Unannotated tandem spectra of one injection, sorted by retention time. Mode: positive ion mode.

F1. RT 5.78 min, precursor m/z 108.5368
peaks:
  87.0043: 34
  97.5157: 29
  98.5084: 100
  98.5589: 7
  105.0142: 40

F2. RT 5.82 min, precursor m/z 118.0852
peaks:
  106.0251: 35
  118.0847: 100

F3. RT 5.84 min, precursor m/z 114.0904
peaks:
  98.1036: 17
  105.0387: 12
  114.0930: 100

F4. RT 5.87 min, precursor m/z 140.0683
peaks:
  84.9555: 29
  102.9708: 36
  103.9759: 40
  120.9822: 31
  121.9836: 27
  140.0660: 100

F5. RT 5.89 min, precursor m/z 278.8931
peaks:
  80.9464: 40
  117.0676: 42
  149.0255: 100
  149.0441: 59
  149.1412: 15
  165.0554: 45
  167.0410: 54
  168.0983: 50
  201.0472: 38
  205.1210: 35
  217.0365: 40
  218.1186: 58
  220.9728: 36
  221.9491: 58
  238.9639: 57

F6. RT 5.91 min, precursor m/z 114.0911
peaks:
  91.0047: 22
  93.8658: 5
  102.0068: 16
  104.0488: 21
  114.0888: 100

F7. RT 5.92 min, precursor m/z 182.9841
peaks:
  125.9877: 25
  141.9577: 100
  159.9678: 57
  178.9834: 57

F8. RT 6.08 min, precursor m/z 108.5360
peaks:
  89.5071: 9
  95.5062: 27
  97.5060: 10
  98.5145: 100
  99.8480: 9
  100.1382: 20

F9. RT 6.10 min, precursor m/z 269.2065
peaks:
  82.9368: 100
  155.0520: 61
  155.1461: 17
  163.0288: 63
  177.0500: 80
  227.9600: 60

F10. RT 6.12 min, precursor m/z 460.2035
peaks:
  82.9459: 30
  83.0274: 15
  249.0905: 40
  255.0239: 24
  255.0556: 29
  287.1752: 21
  290.0594: 36
  303.0710: 33
  322.8830: 27
  331.0552: 82
  331.6759: 47
  332.3641: 11
  334.1096: 14
  335.7177: 30
  341.1118: 28
  354.8431: 6
  359.1287: 56
  387.1172: 60
  388.1129: 100
  399.9018: 19
  400.8127: 21
  403.1284: 27
  405.8551: 25
  443.1776: 72
  443.3521: 21
  444.1603: 21
  445.4139: 7
  447.3712: 17

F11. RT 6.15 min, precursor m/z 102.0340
peaks:
  79.0151: 80
  88.0240: 76
  97.0301: 100
  100.0349: 50

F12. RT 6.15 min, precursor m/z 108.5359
peaks:
  87.0018: 46
  97.0277: 33
  97.5179: 37
  97.5729: 8
  97.6062: 17
  97.6534: 23
  98.5136: 100

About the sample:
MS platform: maXis
Run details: method: C18 positive ESI, maXis Q-TOF; run type: blank
Study: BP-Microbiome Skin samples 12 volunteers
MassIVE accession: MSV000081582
